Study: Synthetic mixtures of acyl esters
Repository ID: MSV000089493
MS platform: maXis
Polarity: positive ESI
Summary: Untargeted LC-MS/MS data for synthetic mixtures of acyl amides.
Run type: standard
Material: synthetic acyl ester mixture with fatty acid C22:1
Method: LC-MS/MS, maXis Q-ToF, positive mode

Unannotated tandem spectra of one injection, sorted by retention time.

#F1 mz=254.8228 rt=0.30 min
mz,intensity
152.061,17
152.965,3
161.887,3
165.070,23
166.077,11
167.085,100
168.089,7

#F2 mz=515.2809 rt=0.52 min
mz,intensity
155.066,10
266.170,8
269.135,100
270.140,20
271.130,6
287.135,6
289.122,7
291.118,5

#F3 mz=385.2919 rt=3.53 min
mz,intensity
154.986,5
317.154,5
369.123,10
385.291,100

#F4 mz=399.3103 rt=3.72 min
mz,intensity
147.116,7
149.130,5
159.119,6
161.132,6
181.124,4
187.145,6
189.159,4
201.163,15
203.180,3
215.176,7
243.226,3
247.167,4
357.275,8
399.309,100

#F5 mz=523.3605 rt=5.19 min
mz,intensity
155.067,13
269.137,79
270.142,14
391.286,10
523.360,100

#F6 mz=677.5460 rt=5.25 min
mz,intensity
339.227,74
340.229,7
383.299,4
677.546,100

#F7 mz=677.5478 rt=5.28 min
mz,intensity
195.064,4
339.228,57
340.230,10
675.473,4
677.546,100

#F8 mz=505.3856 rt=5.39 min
mz,intensity
219.094,3
317.212,3
321.239,42
322.241,11
415.391,2
503.405,3
505.388,100

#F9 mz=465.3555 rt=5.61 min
mz,intensity
211.132,5
249.108,3
423.315,6
424.314,3
463.341,15
465.355,100

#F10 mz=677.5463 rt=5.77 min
mz,intensity
321.316,4
338.342,9
339.227,54
340.232,17
355.261,4
383.290,8
384.293,3
677.548,100

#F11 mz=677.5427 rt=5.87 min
mz,intensity
153.127,5
163.146,5
212.203,6
226.225,5
303.298,6
304.300,7
319.240,7
321.315,23
322.317,6
337.253,11
338.253,5
338.341,100
339.225,80
339.340,19
340.230,16
340.348,9
355.265,13
383.283,6
623.505,17
624.508,8
675.476,5
677.547,83

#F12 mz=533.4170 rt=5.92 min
mz,intensity
151.149,1
167.142,2
179.064,2
181.083,1
186.157,1
197.076,1
237.109,1
247.129,1
321.240,47
322.242,8
419.317,1
477.353,2
531.389,12
533.418,100

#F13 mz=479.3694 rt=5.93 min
mz,intensity
163.148,4
181.159,10
195.097,4
197.186,4
225.146,6
235.128,4
268.261,51
269.268,4
285.290,42
286.295,9
295.228,5
309.202,5
349.236,3
477.358,5
479.370,100

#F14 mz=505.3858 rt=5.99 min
mz,intensity
153.091,2
179.064,4
183.099,18
223.094,3
251.161,26
252.161,4
345.277,4
463.335,2
503.381,6
503.447,4
505.387,100

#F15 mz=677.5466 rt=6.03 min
mz,intensity
339.226,67
340.232,14
383.289,7
411.326,3
675.519,4
677.546,100

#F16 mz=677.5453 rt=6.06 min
mz,intensity
329.158,4
339.226,78
340.232,20
383.292,5
411.327,7
412.327,11
417.334,6
675.487,4
677.545,100

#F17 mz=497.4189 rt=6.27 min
mz,intensity
149.133,10
158.057,5
163.151,5
175.148,11
179.104,5
181.081,6
193.080,10
209.077,6
219.215,6
237.220,9
251.123,5
310.133,5
349.167,8
369.196,5
435.236,7
494.390,100
494.566,9
495.251,7
495.395,45
495.567,7

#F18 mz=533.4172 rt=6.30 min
mz,intensity
195.100,2
197.079,2
251.125,2
321.239,9
322.240,3
365.345,2
419.319,6
491.373,3
531.274,2
531.386,25
531.472,2
533.418,100

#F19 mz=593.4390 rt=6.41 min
mz,intensity
163.072,4
183.101,3
237.110,5
325.199,19
326.206,4
339.212,10
340.226,4
395.276,6
409.293,3
410.295,4
423.310,4
433.330,9
437.325,6
451.335,7
452.343,3
590.422,4
591.391,7
591.445,8
593.441,100

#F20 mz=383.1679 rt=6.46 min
mz,intensity
149.131,2
156.137,13
157.141,2
170.153,7
171.158,2
184.168,6
198.184,6
212.199,4
226.216,4
240.229,5
254.247,4
255.250,3
268.262,3
282.278,4
296.294,3
310.310,4
324.325,4
338.341,6
339.347,3
340.357,5
380.388,100
381.392,50

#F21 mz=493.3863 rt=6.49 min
mz,intensity
226.212,3
340.326,3
491.334,5
491.375,5
493.386,100

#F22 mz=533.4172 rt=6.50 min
mz,intensity
197.114,10
211.132,30
225.146,6
237.109,5
267.117,6
345.276,17
346.282,5
359.292,5
531.387,97
533.415,100

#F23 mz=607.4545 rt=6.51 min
mz,intensity
181.119,3
195.101,5
251.124,3
335.220,7
353.229,16
354.235,6
377.264,4
395.279,15
433.327,5
451.343,11
465.355,5
604.445,4
605.349,3
605.423,31
607.455,100

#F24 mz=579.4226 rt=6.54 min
mz,intensity
155.065,4
165.049,3
209.077,2
221.115,2
242.173,3
251.121,2
269.134,47
270.138,6
319.147,2
447.345,31
448.347,15
502.348,3
537.378,2
544.398,30
545.396,12
576.416,5
577.439,8
577.482,10
579.424,100

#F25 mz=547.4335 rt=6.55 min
mz,intensity
162.134,2
181.084,3
209.075,3
255.115,2
307.150,2
321.239,13
323.217,2
433.327,3
505.385,2
545.321,2
545.406,29
547.435,100

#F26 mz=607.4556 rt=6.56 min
mz,intensity
149.131,5
197.113,5
269.135,4
291.230,6
307.123,5
321.168,5
335.221,5
339.209,6
353.234,7
387.190,4
395.277,9
409.291,7
423.300,6
437.317,6
451.339,5
465.360,4
572.443,5
605.423,54
607.456,100

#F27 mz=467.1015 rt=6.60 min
mz,intensity
179.102,4
181.083,5
191.067,3
193.079,6
197.078,5
209.082,4
223.096,6
227.036,4
237.105,5
251.129,4
263.121,4
293.135,4
303.222,4
465.247,6
467.102,100

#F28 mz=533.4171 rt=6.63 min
mz,intensity
195.081,1
245.224,1
251.127,1
263.242,1
321.238,1
491.372,5
530.468,2
531.388,18
533.417,100

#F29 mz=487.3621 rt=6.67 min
mz,intensity
181.086,4
210.082,4
487.360,100

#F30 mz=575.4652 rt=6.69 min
mz,intensity
177.161,6
181.081,6
195.097,6
253.138,5
275.157,9
307.224,6
321.242,36
331.223,8
375.291,16
485.374,5
573.453,23
575.462,100

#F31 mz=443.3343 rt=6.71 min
mz,intensity
156.136,3
179.066,2
366.372,100
367.376,21
368.388,2
441.313,2
443.334,52

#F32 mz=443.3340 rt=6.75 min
mz,intensity
295.151,4
366.370,10
367.374,5
443.334,100

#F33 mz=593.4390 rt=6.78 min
mz,intensity
155.068,5
179.067,2
195.098,2
223.063,2
269.135,39
270.139,8
309.337,3
310.311,14
311.319,4
327.332,3
461.364,30
462.365,7
475.375,2
517.381,2
590.430,8
591.316,3
591.442,6
593.439,100

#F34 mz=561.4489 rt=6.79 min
mz,intensity
177.089,6
197.072,9
321.236,13
333.202,6
383.280,5
447.347,8
558.465,6
559.396,9
561.448,100

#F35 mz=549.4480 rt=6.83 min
mz,intensity
307.224,2
505.385,7
506.392,3
546.415,2
547.434,100
549.445,23

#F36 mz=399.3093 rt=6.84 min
mz,intensity
179.064,5
183.067,5
209.075,13
238.115,6
251.089,6
253.140,6
267.121,7
399.307,100

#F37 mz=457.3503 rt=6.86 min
mz,intensity
181.081,11
197.080,5
209.076,10
237.099,7
255.122,7
279.122,6
457.353,100

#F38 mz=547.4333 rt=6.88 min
mz,intensity
153.055,4
223.094,4
265.140,4
489.317,3
505.384,3
529.344,3
545.399,59
547.434,100

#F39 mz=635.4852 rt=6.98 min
mz,intensity
223.095,2
225.144,2
265.099,2
321.241,4
363.286,2
367.249,8
368.250,2
381.257,7
382.266,3
433.328,2
447.343,2
451.335,4
452.342,2
461.355,3
465.351,8
466.354,2
467.352,2
479.376,5
573.456,3
574.455,3
633.456,18
635.487,100

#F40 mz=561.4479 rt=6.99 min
mz,intensity
197.078,8
225.141,6
239.160,22
253.175,9
345.275,15
359.292,6
558.453,6
559.387,14
559.446,9
561.448,100

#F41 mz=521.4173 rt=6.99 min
mz,intensity
197.117,2
211.131,5
270.315,2
279.117,2
279.158,2
295.161,2
309.241,3
333.172,2
333.275,2
349.235,2
518.371,3
519.280,2
519.378,3
521.419,100

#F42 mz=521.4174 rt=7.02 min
mz,intensity
207.101,10
235.129,8
237.108,14
291.114,9
291.154,8
293.136,8
518.373,28
519.300,17
519.372,19
521.418,100

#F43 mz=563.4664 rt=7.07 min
mz,intensity
249.148,4
561.250,4
561.400,65
561.448,100
563.461,55

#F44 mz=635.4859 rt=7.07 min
mz,intensity
225.146,4
295.154,3
309.240,3
329.165,2
363.251,7
367.245,9
381.262,12
382.262,3
419.307,3
423.310,6
424.319,4
448.350,3
451.342,6
465.355,10
479.373,3
633.459,18
635.488,100

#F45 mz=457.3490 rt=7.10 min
mz,intensity
211.095,4
237.114,4
457.350,100

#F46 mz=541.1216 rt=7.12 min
mz,intensity
149.044,1
166.084,1
167.053,1
222.148,3
281.051,1
283.048,1
299.061,2
300.061,1
301.060,3
302.062,1
346.971,1
417.033,1
541.121,100

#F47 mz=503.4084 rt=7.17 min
mz,intensity
501.376,27
503.408,100

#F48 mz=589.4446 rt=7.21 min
mz,intensity
155.068,1
251.125,13
252.129,2
475.377,15
476.379,5
477.386,1
589.444,100

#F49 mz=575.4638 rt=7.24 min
mz,intensity
251.162,49
252.165,8
307.186,1
347.292,2
533.421,2
534.421,1
572.469,2
572.511,1
573.413,2
573.484,2
575.465,100

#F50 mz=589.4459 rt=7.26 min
mz,intensity
235.127,8
251.125,90
313.157,7
321.243,55
322.246,12
379.354,12
474.318,17
475.316,11
475.377,100
476.377,44
477.382,11
531.376,8
587.464,32

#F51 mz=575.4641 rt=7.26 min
mz,intensity
177.087,2
179.103,3
181.082,3
251.126,3
251.161,68
252.164,6
291.232,2
293.134,3
293.174,12
294.174,3
308.193,3
419.318,4
533.381,7
533.407,7
572.464,4
573.412,5
573.460,5
575.458,100

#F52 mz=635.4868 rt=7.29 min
mz,intensity
235.130,5
263.159,4
297.169,5
367.241,4
395.282,6
405.299,7
409.300,4
419.313,5
423.312,4
433.329,4
447.352,6
461.367,6
475.372,6
579.434,4
633.458,32
635.486,100

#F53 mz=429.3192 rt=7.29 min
mz,intensity
209.078,5
427.274,5
429.320,100

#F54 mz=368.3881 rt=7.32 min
mz,intensity
237.111,6
284.293,8
368.388,100

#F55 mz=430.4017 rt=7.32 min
mz,intensity
265.113,21
430.401,100

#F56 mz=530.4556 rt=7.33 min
mz,intensity
149.134,37
153.126,33
197.079,16
205.193,100
223.203,75
224.207,19
491.427,23
530.457,52

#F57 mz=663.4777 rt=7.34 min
mz,intensity
163.073,44
339.244,48
377.269,100
661.380,59
661.428,42
661.474,71
661.519,51

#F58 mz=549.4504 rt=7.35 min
mz,intensity
298.345,4
507.405,5
546.398,9
547.372,14
549.448,100

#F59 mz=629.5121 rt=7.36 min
mz,intensity
195.101,3
211.092,2
237.112,2
267.122,2
321.240,32
322.241,6
331.257,3
627.493,3
629.512,100

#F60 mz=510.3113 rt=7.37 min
mz,intensity
170.153,4
226.214,1
248.164,48
249.167,6
250.170,1
398.185,8
399.188,2
510.311,100

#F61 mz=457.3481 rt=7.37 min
mz,intensity
183.059,4
193.086,5
211.096,6
237.110,4
455.335,4
457.350,100

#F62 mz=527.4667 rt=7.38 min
mz,intensity
181.083,100
192.137,54
221.110,56
468.387,63

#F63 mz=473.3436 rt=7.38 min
mz,intensity
471.335,5
473.344,100
